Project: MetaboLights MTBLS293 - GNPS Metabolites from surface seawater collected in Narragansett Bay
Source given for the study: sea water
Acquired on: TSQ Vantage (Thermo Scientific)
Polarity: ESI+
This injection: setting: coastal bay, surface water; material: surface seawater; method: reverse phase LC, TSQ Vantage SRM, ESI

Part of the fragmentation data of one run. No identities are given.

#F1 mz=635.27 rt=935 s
211.0278	5
323.1857	17
341.2024	5
380.9732	11
409.0818	7
437.6856	19
444.7572	9
462.4037	14
494.5810	7
500.3301	10
567.8950	10
571.0831	7
582.1028	10
596.9006	14
599.2261	8
604.2890	11
616.3591	19
617.1413	100
617.8308	11
625.7650	21
626.2656	18

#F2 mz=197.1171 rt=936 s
135.0209	59
160.9827	13
179.0125	100

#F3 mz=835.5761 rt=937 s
253.0766	34
356.9167	9
377.2171	19
452.0305	43
559.1845	60
569.5073	100
603.1892	53
620.1604	69
653.2894	29
715.2210	23
781.3765	20
816.5302	20
817.6157	18

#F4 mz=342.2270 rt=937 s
279.0308	93
296.9720	100
324.1436	15
324.8272	5

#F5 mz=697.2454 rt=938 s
344.8192	5
361.0959	22
363.0128	100
507.2553	12
569.2814	5
579.0556	5
587.3359	19
599.0954	8
605.1601	56
627.2089	12
659.1308	6
677.1722	24
679.1188	15
680.4779	5

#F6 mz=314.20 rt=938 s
141.0071	7
152.9444	5
200.1130	20
205.7914	5
207.0092	7
208.2473	10
209.2110	5
214.2373	11
222.2296	15
228.9621	4
237.2868	19
240.0609	14
263.9793	13
269.0367	15
272.9734	23
278.1285	6
282.1792	7
286.3156	23
290.7653	10
295.1576	7
296.1585	100
297.0445	50

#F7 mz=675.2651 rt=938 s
259.0857	13
260.2147	6
340.2220	8
341.0419	48
342.0500	30
343.0398	49
357.1902	77
358.1800	99
359.1189	6
422.1865	6
442.2680	11
443.1940	8
449.0607	8
465.3895	8
467.2081	19
468.2946	19
469.3699	10
485.0929	17
486.0754	48
487.1573	27
547.9444	8
548.5249	8
549.2716	7
561.0875	6
565.0523	9
566.1636	100
567.1391	45
578.7787	8
582.8726	6
583.3806	11
584.2464	53
585.3057	46
640.1814	6
641.1813	6
658.1885	72
659.1957	46

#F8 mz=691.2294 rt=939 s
357.0200	53
357.9739	34
358.9918	100
583.1763	5
595.0753	6
601.1869	8
657.2214	10
675.1436	59

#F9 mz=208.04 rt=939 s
91.8676	5
122.9958	6
125.0412	5
125.9251	9
131.0385	25
132.0680	13
135.9335	22
139.8631	4
145.9907	18
149.0537	52
149.9344	11
154.0054	5
161.9773	9
164.0286	17
166.1702	41
166.8572	100
172.0655	8
180.1068	27
185.0109	8
186.9061	35
189.1416	48
190.0909	49
191.0911	7
193.2384	11

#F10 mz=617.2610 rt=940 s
183.0431	5
197.1115	6
202.9988	6
211.0766	8
225.2844	5
253.0593	6
257.3250	10
271.2818	5
281.1323	7
299.1482	100
301.3200	5
317.2267	77
324.0626	6
328.8648	11
341.3181	5
343.1477	9
373.4242	6
385.0594	5
391.3069	22
397.0848	37
429.0188	4
464.9998	5
471.3460	11
475.1974	7
495.1367	6
507.0074	8
525.1710	34
526.1758	7
579.3168	5
579.9200	7
599.1763	32
603.3665	9

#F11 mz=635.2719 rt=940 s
264.0538	16
282.2573	15
298.8691	11
315.2865	31
318.1912	34
366.1112	15
409.1460	16
425.3092	24
472.2753	6
477.2560	33
545.5095	12
555.1392	7
568.7012	70
589.9817	29
599.3194	32
600.2645	30
601.4587	22
618.0244	100
624.6714	63

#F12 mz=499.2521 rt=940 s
183.1315	9
319.1718	73
337.1234	100
444.9662	5
452.9936	10
481.1921	31

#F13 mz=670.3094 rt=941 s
219.2113	6
229.2008	7
239.1518	7
263.2847	5
271.0699	12
272.9050	7
281.1720	21
299.2580	47
307.0120	6
317.1267	100
334.8618	41
366.1298	6
391.4302	4
427.4095	6
479.2182	6
489.4192	6
525.0544	10
536.9155	64
542.6187	15
545.2416	7
578.0678	6
581.4222	9
617.1107	37
626.2857	5
633.1649	5
633.9321	11
634.6418	21
635.1813	12
639.0873	8
651.9117	24
652.7685	83

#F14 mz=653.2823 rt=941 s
273.0371	18
307.2995	32
317.0771	42
318.9489	10
335.2632	70
391.3077	19
408.9824	41
415.2576	20
426.9600	10
445.2019	12
497.0957	24
506.7082	12
507.5141	22
515.2169	38
524.9476	7
529.3859	23
537.3217	24
543.1729	28
545.4805	27
560.9740	36
565.2776	10
577.0397	8
578.3638	9
595.9695	31
606.9597	11
608.3807	10
617.2820	8
634.8948	92
635.4344	100

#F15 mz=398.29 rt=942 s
135.0323	5
157.0948	5
169.1827	10
171.1390	6
187.0762	17
194.9283	4
197.0847	8
199.1333	8
201.1352	4
205.1076	26
211.1902	8
215.0880	8
223.1833	4
225.1722	4
229.1670	7
236.9067	9
239.0677	7
263.1704	23
281.1537	24
289.2659	7
299.1418	91
317.1018	100
334.9843	28
345.2426	6
353.0774	15
363.0514	15
380.1156	45
381.2222	5

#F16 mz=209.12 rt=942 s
121.0124	6
127.1083	21
131.0521	4
145.1526	6
162.9507	27
167.0892	6
173.0941	13
180.9873	11
191.0378	100

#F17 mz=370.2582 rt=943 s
281.1626	6
299.1909	32
317.1006	100
353.0043	12

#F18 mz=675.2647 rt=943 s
259.2247	8
339.2225	21
341.1436	44
357.1953	100
441.3498	5
449.1787	5
467.0760	20
485.1711	43
517.3367	4
529.1598	4
545.3857	5
547.2913	28
565.1542	76
583.1017	72
639.3416	14
657.1280	93

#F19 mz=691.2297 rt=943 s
264.8687	5
357.0400	100
581.2214	5
655.1793	10
673.1246	60

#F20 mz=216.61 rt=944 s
157.9079	6
174.9237	18
187.9282	5
189.1495	9
196.0679	100
198.1352	48
198.9593	17
200.1440	5
204.8824	6
206.7941	6

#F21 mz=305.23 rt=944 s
151.0156	14
158.9918	12
207.0820	6
209.1504	10
245.1666	4
251.2162	7
263.2693	5
269.0085	81
277.1505	7
287.0768	100

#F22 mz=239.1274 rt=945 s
132.9540	6
160.9322	10
162.9922	11
181.2328	4
188.9256	9
197.0428	12
203.0101	49
218.1602	7
221.0614	100

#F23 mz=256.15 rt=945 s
130.1367	5
179.0086	100
193.9598	4
238.1298	11
238.7688	16

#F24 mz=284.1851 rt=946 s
109.0194	13
111.1199	7
127.0005	14
134.1179	5
134.9261	34
136.1628	33
137.0728	15
145.9861	10
161.8412	16
170.1713	17
171.0618	13
178.0772	37
178.8594	15
184.0801	10
189.0326	8
191.0688	15
193.9933	14
196.0414	5
197.0344	6
198.1146	5
202.1719	17
207.2071	5
213.1354	13
223.1700	11
224.1683	6
225.2511	24
225.8971	11
237.8225	6
239.1751	64
243.1536	22
256.1128	6
257.1807	11
266.2761	100
266.9382	24
267.9564	5
275.0634	13

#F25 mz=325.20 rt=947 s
153.0685	30
205.1161	6
233.1366	7
261.1331	6
263.2433	4
268.1094	60
269.1497	74
279.3175	13
281.1732	5
289.0811	12
307.1695	100

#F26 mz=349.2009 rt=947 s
201.1253	5
241.0134	4
271.1458	4
275.2112	6
277.1832	8
295.0814	13
302.9498	8
313.1985	32
331.1555	100
331.8295	5

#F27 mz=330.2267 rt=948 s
249.1613	14
266.9355	100
284.8689	49
295.1486	7

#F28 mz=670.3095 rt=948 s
195.0439	18
244.9696	12
299.2492	13
317.1579	27
347.2813	24
375.1715	16
387.3329	35
399.4847	35
437.2412	36
464.6573	21
468.3047	8
484.8569	39
509.2027	21
526.1667	4
537.8770	15
557.1197	9
592.3442	51
607.0000	5
607.7189	36
618.3040	30
624.9457	64
626.9774	26
634.7966	12
635.4646	95
635.9857	47
653.0228	100
654.0374	20

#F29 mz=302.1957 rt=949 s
240.2146	89
241.2440	18
284.8610	100

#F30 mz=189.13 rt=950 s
119.0254	6
133.0467	10
145.0158	31
147.0775	51
156.9134	8
159.1225	16
161.1316	6
171.0251	100
174.0773	4
